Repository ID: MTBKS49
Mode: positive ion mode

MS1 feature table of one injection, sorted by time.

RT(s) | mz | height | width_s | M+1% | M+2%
632 | 293.199 | 4.2e1 | 5 | - | -
635 | 186.976 | 6.9e1 | 21 | - | -
637 | 316.310 | 4.3e1 | 9 | - | -
637 | 137.962 | 4.7e1 | 54 | - | -
637 | 154.963 | 4.7e1 | 3 | - | -
638 | 245.876 | 4.2e1 | 10 | - | -
640 | 140.988 | 1.1e2 | 10 | - | -
640 | 359.228 | 3.3e1 | 8 | - | -
640 | 141.977 | 3.1e1 | 6 | - | -
641 | 133.929 | 3.4e1 | 32 | - | -
641 | 113.962 | 3.4e1 | 21 | - | -
641 | 141.958 | 3.4e1 | 5 | - | -
643 | 108.513 | 3.3e1 | 111 | - | -
643 | 113.011 | 3.3e1 | 5 | - | -
644 | 140.992 | 7.4e1 | 4 | - | -
645 | 116.960 | 3.3e1 | 4 | - | -
645 | 186.978 | 6.9e1 | 12 | - | -
646 | 293.206 | 3.9e1 | 9 | - | -
648 | 182.958 | 7.5e1 | 96 | - | -
648 | 245.872 | 4.7e1 | 7 | - | -
648 | 125.965 | 3.4e1 | 8 | - | -
648 | 391.267 | 3.0e1 | 4 | - | -
649 | 154.964 | 5.5e1 | 9 | - | -
650 | 140.992 | 1.0e2 | 5 | - | -
650 | 111.518 | 6.1e1 | 7 | - | -
651 | 245.876 | 4.6e1 | 3 | - | -
652 | 518.310 | 3.1e1 | 2 | - | -
652 | 408.255 | 4.3e1 | 9 | - | -
653 | 673.282 | 3.7e1 | 6 | - | -
654 | 147.931 | 9.6e1 | 33 | - | -
655 | 243.879 | 9.5e1 | 52 | - | -
655 | 457.167 | 1.0e2 | 10 | - | -
655 | 142.988 | 3.3e1 | 5 | - | -
656 | 520.328 | 3.6e1 | 6 | - | -
656 | 125.964 | 3.5e1 | 4 | - | -
656 | 408.250 | 3.2e1 | 4 | - | -
657 | 141.980 | 3.8e1 | 16 | - | -
657 | 178.988 | 3.1e1 | 9 | - | -
658 | 243.876 | 9.2e1 | 5 | - | -
658 | 673.273 | 6.2e1 | 10 | - | -
659 | 140.988 | 1.1e2 | 9 | - | -
659 | 133.973 | 4.3e1 | 36 | - | -
659 | 100.957 | 3.7e1 | 36 | - | -
660 | 457.670 | 4.2e1 | 8 | - | -
661 | 457.662 | 3.4e1 | 4 | - | -
661 | 174.954 | 3.2e1 | 11 | - | -
662 | 672.296 | 6.0e1 | 9 | - | -
662 | 114.957 | 3.4e1 | 23 | - | -
662 | 156.986 | 3.6e1 | 13 | - | -
663 | 673.283 | 6.7e1 | 8 | - | -
663 | 177.051 | 6.6e1 | 34 | - | -
663 | 245.880 | 5.9e1 | 4 | - | -
663 | 142.987 | 4.2e1 | 5 | - | -
665 | 140.948 | 6.5e1 | 26 | - | -
666 | 186.976 | 6.3e1 | 25 | - | -
666 | 142.989 | 3.5e1 | 12 | - | -
667 | 457.168 | 8.2e1 | 24 | - | -
667 | 297.076 | 3.1e1 | 21 | - | -
669 | 457.668 | 3.8e1 | 15 | 38 | -
669 | 141.978 | 3.5e1 | 5 | - | -
671 | 478.286 | 5.0e1 | 11 | - | -
671 | 177.051 | 6.7e1 | 15 | - | -
672 | 672.296 | 5.4e1 | 20 | - | -
672 | 149.021 | 5.9e1 | 117 | - | -
672 | 125.964 | 3.4e1 | 23 | - | -
674 | 520.328 | 6.9e1 | 24 | - | -
674 | 154.964 | 5.5e1 | 43 | - | -
676 | 673.281 | 6.6e1 | 12 | - | -
676 | 140.950 | 5.4e1 | 7 | - | -
677 | 182.958 | 7.9e1 | 25 | - | -
677 | 408.253 | 6.2e1 | 22 | - | -
677 | 133.973 | 4.8e1 | 16 | - | -
677 | 391.265 | 4.6e1 | 19 | 24 | -
678 | 407.243 | 3.8e1 | 9 | - | -
678 | 133.970 | 3.3e1 | 4 | - | -
679 | 100.956 | 3.1e1 | 8 | - | -
682 | 615.390 | 3.3e1 | 5 | - | -
682 | 177.052 | 6.5e1 | 5 | - | -
682 | 599.398 | 5.3e1 | 30 | 58 | -
683 | 673.277 | 4.9e1 | 4 | - | -
683 | 140.991 | 1.0e2 | 22 | - | -
683 | 139.985 | 8.1e1 | 88 | - | -
683 | 141.980 | 3.6e1 | 4 | - | -
683 | 133.926 | 3.0e1 | 8 | - | -
685 | 284.903 | 4.1e1 | 39 | - | -
685 | 391.272 | 3.3e1 | 4 | - | -
685 | 100.957 | 3.6e1 | 20 | - | -
686 | 178.991 | 3.0e1 | 4 | - | -
686 | 408.253 | 3.2e1 | 6 | - | -
687 | 113.013 | 3.6e1 | 10 | - | -
688 | 140.949 | 5.2e1 | 22 | - | -
688 | 397.370 | 6.0e1 | 12 | - | -
689 | 147.933 | 8.1e1 | 7 | - | -
689 | 133.973 | 4.8e1 | 8 | - | -
689 | 112.514 | 3.5e1 | 10 | - | -
689 | 156.984 | 3.1e1 | 21 | - | -
689 | 142.986 | 4.0e1 | 14 | - | -
690 | 141.984 | 3.3e1 | 4 | - | -
692 | 583.403 | 4.8e1 | 12 | - | -
692 | 701.308 | 3.9e1 | 2 | - | -
